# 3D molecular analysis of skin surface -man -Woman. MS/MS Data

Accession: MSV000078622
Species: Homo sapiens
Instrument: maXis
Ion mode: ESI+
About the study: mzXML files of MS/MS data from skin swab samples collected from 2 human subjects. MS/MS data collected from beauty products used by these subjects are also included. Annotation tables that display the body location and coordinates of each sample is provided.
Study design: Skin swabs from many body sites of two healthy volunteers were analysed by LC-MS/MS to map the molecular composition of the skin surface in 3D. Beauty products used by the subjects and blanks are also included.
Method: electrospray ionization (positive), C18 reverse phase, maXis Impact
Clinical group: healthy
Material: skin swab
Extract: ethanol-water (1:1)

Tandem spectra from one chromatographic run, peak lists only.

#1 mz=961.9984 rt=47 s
strong (>30%): 458.9026 959.9662
medium (5-30%): 353.1878 383.1285 422.0115 629.1304 641.6118 650.1041 694.9183 699.6588 703.9189 767.0278 862.4484 864.3724 885.0564 889.1050 891.8370 894.7101 900.9658 905.0027 922.0141 939.0314 955.3613 958.0051 958.2917 960.1285
weak (<5%): 205.1277 460.1868

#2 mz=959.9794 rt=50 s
strong (>30%): 170.9966 473.9591 477.6623 564.9326 627.3993 673.0317 731.8171 801.5662 842.7192 957.9933 959.9659
medium (5-30%): 153.0592 189.0756 503.7556 602.1300 704.3557 747.0516 811.6614 818.9013 848.5067 861.2505 863.9395 947.9138 948.2141 948.7474 949.4034 950.2070 956.4380
weak (<5%): 318.1541

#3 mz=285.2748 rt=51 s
strong (>30%): 83.9066 102.0499 103.0739 112.8955 183.1135 193.0784 195.9876 199.0645 206.0751 227.1685 228.2227 237.0039 240.0593 243.2274 244.2310 247.0102 251.1343 266.2581 283.1419
medium (5-30%): 145.8095 177.1648 181.0804 193.1642 225.1064 242.2134 245.8323 268.2786 269.1105 283.1721

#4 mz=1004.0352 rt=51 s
strong (>30%): 943.9929 945.0021
medium (5-30%): 249.0507 625.2774 637.8716 638.9628 642.0959 657.9424 658.3304 684.8293 697.8437 713.2165 854.0291 854.5410 868.4966 884.8137 900.4163 900.8702 910.0391 921.9778 926.7217 934.3472 942.7369 944.0635 944.1307 945.1523 946.0336 978.9614 979.3973

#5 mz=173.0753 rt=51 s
strong (>30%): 137.0179 145.0750 146.0210 173.0759
medium (5-30%): 81.0776 101.0231 125.9874 129.9476 137.9560 139.0546

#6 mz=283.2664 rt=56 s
strong (>30%): 93.0682 105.1228 130.0951 131.0024 152.9681 158.0860 166.0977 168.0528 171.1346 178.9601 188.9688 192.9844 198.0212 205.9951 206.9875 207.2195 219.0235 223.1012 228.0993 238.2187 240.0685 243.2335 245.0091 247.2354 249.1794 251.1374 257.2440 265.1776 266.2661 268.0048 281.1294
medium (5-30%): 103.9162

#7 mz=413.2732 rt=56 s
strong (>30%): 115.0372 130.0610 139.8395 149.0598 324.2320 369.2974 386.7599 395.0785 411.3489

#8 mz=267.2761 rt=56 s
strong (>30%): 145.9489 154.9313 155.1147 169.0839 174.9833 188.0725 191.1886 213.1867 214.8784 248.2409 250.9829 265.0156 265.0577 265.2522
medium (5-30%): 221.0340

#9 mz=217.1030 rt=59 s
strong (>30%): 137.0971 149.0112 177.0059 186.9360 188.0998 194.0004 198.1837 201.1479 217.1041
medium (5-30%): 109.0275 143.1016 197.0757 199.1347 215.0856
weak (<5%): 191.0855

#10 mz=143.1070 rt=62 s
strong (>30%): 91.0497 92.0572 93.0241 107.0804 115.0991 123.9737 125.0963

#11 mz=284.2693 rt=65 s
strong (>30%): 101.0691 111.0821 146.9678 173.1558 183.1674 191.0264 210.0657 225.1154 225.2200 227.0816 227.1326 243.2274 252.1858 265.1811 265.2491 267.0641 268.9605
medium (5-30%): 212.1507 281.2163

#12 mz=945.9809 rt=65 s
strong (>30%): 943.9905
medium (5-30%): 205.0422 209.0717 221.1791 460.9728 542.9462 570.4478 617.4045 617.7310 645.3076 656.2947 704.7853 705.5781 760.0821 784.9073 828.5321 836.0308 855.4724 859.9430 875.1550 907.3456 909.0070 921.5853 921.9660 927.6008 928.0858 935.2845 942.0896 943.7153 943.8926 944.1310 945.9910
weak (<5%): 817.9052 884.1036

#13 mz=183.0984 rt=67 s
strong (>30%): 141.9600 183.0982
medium (5-30%): 82.0717 97.9737 100.9291 110.0378 113.9617 142.9564 165.0324 165.0580 165.0861 166.9787 167.1434 181.0789

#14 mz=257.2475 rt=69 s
strong (>30%): 95.0817 98.9593 105.0657 107.0849 118.0885 125.0932 130.1588 165.0529 168.0504 171.9010 188.0235 188.1709 195.0665 195.1027 201.1282 211.0072 229.2130 236.0460 257.2496
medium (5-30%): 166.9814 181.9788

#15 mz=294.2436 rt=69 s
strong (>30%): 98.0940 112.1124 142.1211 160.1347 181.0858 183.0910 207.0191 220.9276 277.0930 277.1394 285.9151 294.2450
medium (5-30%): 125.0464 136.9644 151.8503 160.0969 161.1311 168.0762 235.0593 251.0951 252.0689 269.3033 274.2215 278.2173

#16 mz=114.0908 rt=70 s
strong (>30%): 114.0904
medium (5-30%): 112.0765

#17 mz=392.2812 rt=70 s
strong (>30%): 130.0452 146.0596 148.9068 149.0239 167.0331 242.9761 262.1561 274.6929 279.1641 311.1676 329.1785 333.1880 336.1882
medium (5-30%): 130.1224 167.1743 167.9549 169.0374 169.1305 179.0187 223.0508 363.1807

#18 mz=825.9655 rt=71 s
strong (>30%): 825.9673
medium (5-30%): 175.1151 181.0831 227.0756 447.0382 459.0433 464.0846 487.0690 570.5571 572.4507 581.9228 618.9583 622.0270 638.6008 671.8551 682.0407 693.9392 712.1274 716.3934 746.6384 747.9279 785.3534 817.4839 822.0084 822.0598 822.9958 823.8240 824.3496
weak (<5%): 616.9249 708.4372 811.0437 816.3633

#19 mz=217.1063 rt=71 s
strong (>30%): 140.9125 149.0113 173.0537 174.9887 199.0926 217.1047
medium (5-30%): 128.9829 163.9832 172.1385 177.0006 197.9821

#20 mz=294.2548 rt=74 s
strong (>30%): 94.1041 102.0862 124.1134 131.1278 136.0715 142.1226 143.1064 153.0839 160.1355 223.0537 233.0314 246.2195 253.0367
medium (5-30%): 142.1888 204.2052 237.1235 277.1159 289.8287 292.2191
weak (<5%): 263.1076

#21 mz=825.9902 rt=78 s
strong (>30%): 128.0285 136.0040 136.0760 229.9156 243.8983 248.9126 251.0965 263.8959 267.0804 274.9404 299.9448 313.9014 315.8969 326.0229 342.9178 347.9320 392.9059 413.9510 423.0794 431.9515 444.8947 447.9266 467.9373 469.9162 471.9077 487.9083 492.5131 538.7064 565.9692 602.3353 655.1021 675.9833 691.5020 693.9534 695.9525 738.0382

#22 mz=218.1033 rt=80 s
strong (>30%): 141.0875 149.0162 164.0674 182.9816 199.9445 218.1019
medium (5-30%): 151.0934

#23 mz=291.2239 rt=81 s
strong (>30%): 128.1164 132.9047 136.0760 140.1034 142.1201 146.9437 160.1331 161.1362 186.1940 219.1710 229.1136 249.1231 273.2172 274.2314 274.2874 291.2265
medium (5-30%): 179.0667 190.0484 261.0456
weak (<5%): 257.8367

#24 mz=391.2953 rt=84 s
strong (>30%): 149.0221 208.0943 236.9610 272.0865 279.0642 358.0857
medium (5-30%): 167.0327 200.8516 229.1195 295.0563 317.0439 327.8833 329.2361 331.9901 349.8666 350.2092 352.2121 381.2685
weak (<5%): 278.8615

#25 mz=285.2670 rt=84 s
strong (>30%): 112.1186 155.1494 164.9837 169.1537 193.9961 204.0999 228.2016 244.9967 247.2323 248.2347 266.2613 267.1388 283.1050 283.1663 283.2089
medium (5-30%): 240.0947 243.1870

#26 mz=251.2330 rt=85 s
strong (>30%): 130.9979 132.9620 158.9606 162.1127 170.0506 185.1119 195.0164 210.9116 227.9551

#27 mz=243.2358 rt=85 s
strong (>30%): 103.0698 111.0757 135.1164 177.0932 183.0993 198.1053 199.0139 210.0339 243.2397
medium (5-30%): 142.0203 187.9879 225.0735 226.0151

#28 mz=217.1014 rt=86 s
strong (>30%): 171.1034 171.9949 174.1130 174.9913 183.1404 201.0745 215.1083 217.1040
medium (5-30%): 113.9745 215.1674

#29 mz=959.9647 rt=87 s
strong (>30%): 613.9081 710.0205 957.9892 959.9631
medium (5-30%): 197.0423 250.1135 267.0641 268.9311 282.7068 305.0992 360.9652 405.3709 445.8776 469.3257 550.0040 601.9495 605.7103 629.7446 682.7894 706.0116 709.9091 721.3881 744.4158 780.0248 792.9122 796.0088 825.9561 830.0164 840.7330 847.9910 855.8274 957.6081
weak (<5%): 258.0843 311.8596

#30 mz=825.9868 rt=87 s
strong (>30%): 106.0903 245.9759 257.0989 413.2715 434.0346 437.9951 469.0110 483.8766 567.2815 668.4135 703.8345 722.6823 739.4338 741.1179 755.6385 755.7589 792.5368 814.1187 822.0027 823.3099
medium (5-30%): 670.1693 719.0326

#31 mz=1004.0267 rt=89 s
strong (>30%): 943.9845 944.9979
medium (5-30%): 183.0973 215.0564 332.7592 365.1098 457.0752 478.8199 707.8369 713.0781 730.0681 744.6870 773.3463 791.7466 794.4426 820.7531 934.7484 942.8345 944.1060 945.0384 945.3111 947.2947
weak (<5%): 632.8347 944.7543 949.8263 952.7606 997.0654

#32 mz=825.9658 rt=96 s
strong (>30%): 825.9672
medium (5-30%): 419.9943 438.0868 444.4667 522.9330 558.4095 581.9325 630.1094 665.9050 693.9536 735.3643 740.6359 763.9499 766.7910 784.1437 785.9002 795.9977 813.6986 818.5143 822.0314 824.2012

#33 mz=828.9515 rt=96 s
strong (>30%): 211.0997 243.8860 248.9189 249.9373 252.9196 261.9016 266.8691 277.9053 299.9313 330.7946 359.9011 477.9626 487.9348 518.8903 519.9336 524.3267 628.9808 658.5145 695.9338 696.9872 825.9636 826.9694
medium (5-30%): 119.9995 149.0283 175.9880 201.9193 250.9357 318.9180 341.9383 355.9053 429.9147 451.9541 497.9432 576.9404 579.9442 725.0492

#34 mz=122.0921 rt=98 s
strong (>30%): 77.0378

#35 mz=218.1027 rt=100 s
strong (>30%): 107.0478 149.9408 171.1347 173.0092 173.0616 200.9511 202.1286 215.2054
medium (5-30%): 105.8608 160.0994 195.0123

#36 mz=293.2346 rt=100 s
strong (>30%): 102.0942 120.0867 123.0416 139.0371 160.1321
medium (5-30%): 95.1186 113.9617 115.0522 142.1295 143.0469 147.0401 149.0574 150.0870 158.0510 161.0603 165.0503 171.0279 181.0857 182.0923 191.0676 192.9568 199.0308 203.0748 207.0620 213.1228 236.0030 236.0733 247.1019 250.0599 250.1827 254.1142 274.0730 291.1516

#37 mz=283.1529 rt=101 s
strong (>30%): 101.0551 107.0827 112.0301 131.0229 134.0682 139.9785 153.1257 162.9831 193.9983 217.0545 221.0340 223.0968 225.1161 239.9699 241.0409 244.0288 257.2488 264.8990 265.2166 265.2528 266.2440 281.1328 281.1828
medium (5-30%): 151.8232 249.0067 257.3254

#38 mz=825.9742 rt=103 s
strong (>30%): 825.9775
medium (5-30%): 244.0941 268.7450 324.8882 337.8944 346.8430 373.6512 420.8552 431.9720 451.2137 478.8548 512.4678 588.0166 593.3180 594.8752 614.9390 664.7701 677.9716 722.0187 732.5978 760.5646 778.0691 778.3745 781.0087
weak (<5%): 780.2691

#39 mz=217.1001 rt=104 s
strong (>30%): 111.0443 141.0945 143.9934 157.0642 158.0935 166.0231 171.0122 176.9370 183.0946 183.1404 184.1086 193.0065 197.0087 201.1112

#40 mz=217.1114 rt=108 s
strong (>30%): 101.0591 117.9306 119.8643 131.0480 157.0467 163.1864 174.9886 184.0438 184.1059 199.9472 201.1168
medium (5-30%): 163.1330
